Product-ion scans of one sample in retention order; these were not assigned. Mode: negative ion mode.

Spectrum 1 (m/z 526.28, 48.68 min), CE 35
452.43:100 329.25:56 152.92:23 368.20:14 453.36:14 393.24:6 496.18:6 482.11:6 291.19:5 170.91:4 229.49:4 499.05:4 506.29:3 325.37:3 507.98:3

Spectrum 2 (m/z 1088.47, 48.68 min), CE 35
1070.37:100 829.45:17 749.44:8 847.38:5

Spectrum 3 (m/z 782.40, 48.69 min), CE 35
618.42:100 764.39:67 500.32:66 599.36:53 738.47:45 539.41:21 700.88:13 426.24:12 325.35:11 382.28:10 597.46:10 522.65:10 408.21:10 596.34:10 497.15:10 429.23:10 465.43:9 448.25:9 765.51:9 255.60:8 495.45:8 737.73:8 321.52:7 396.38:6 337.30:6 542.23:6 511.66:6 677.77:6

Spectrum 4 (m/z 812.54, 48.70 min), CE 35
725.41:100 782.55:48 794.52:28 441.29:8 618.47:8 768.34:7 648.42:6 283.28:5 790.90:5 445.18:5 795.68:4 783.49:4 305.52:4 803.56:4 651.16:3

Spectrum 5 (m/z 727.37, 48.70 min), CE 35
415.21:100 329.31:81 416.28:36 330.27:34 636.41:14 687.94:12 683.59:11 710.21:7 281.28:6 692.36:4 661.64:3 652.34:3 660.35:3

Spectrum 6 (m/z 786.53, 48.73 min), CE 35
699.42:100 419.39:12 417.27:9 283.39:5 281.38:4 437.36:4 415.24:3

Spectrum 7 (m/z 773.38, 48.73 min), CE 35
755.86:100 685.33:56 755.05:43 757.98:41 728.99:40 533.39:38 686.71:36 749.04:32 754.18:17 519.26:17 605.41:16 650.31:16 370.90:16 742.28:14 357.31:12 730.57:11 722.78:9 758.62:8 623.47:8 743.71:5

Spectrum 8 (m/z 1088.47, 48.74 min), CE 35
1070.34:100 829.33:20 749.37:11 847.31:4

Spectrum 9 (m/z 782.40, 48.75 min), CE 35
764.48:100 618.50:54 500.36:50 599.49:40 429.18:35 465.34:25 597.48:22 738.10:19 408.29:17 325.55:16 759.87:15 596.40:15 354.27:15 767.20:12 561.48:12 540.37:12 411.45:12 720.60:11 608.47:11 721.66:10 453.34:10 600.22:10 574.69:10 369.31:10 448.60:10 539.40:10 495.23:9 522.39:9

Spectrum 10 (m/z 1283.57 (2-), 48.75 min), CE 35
1252.27:100 1261.37:42 1265.43:40 1243.46:23 1259.33:15 1266.12:13 1226.00:8 1253.00:5 1244.19:5 1221.76:4 1239.38:4 1203.84:4 1230.81:4 1264.78:4 1234.78:3 1256.33:3 989.73:3

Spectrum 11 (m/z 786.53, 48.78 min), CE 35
699.50:100 419.34:10 417.21:6 283.29:6 437.25:3

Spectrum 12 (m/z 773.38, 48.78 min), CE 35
722.31:100 726.79:67 756.50:61 750.86:49 743.30:44 758.02:44 729.31:38 686.55:37 764.93:35 493.08:23 685.38:21 692.08:17 699.45:16 728.30:15 755.50:14 615.47:11 322.08:9 406.51:7 345.36:7 485.03:6

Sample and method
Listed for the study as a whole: food metagenome, blank sample
Acquired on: LTQ-FT (Thermo Fisher Scientific)
This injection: organism: food metagenome; food: Bread
Project: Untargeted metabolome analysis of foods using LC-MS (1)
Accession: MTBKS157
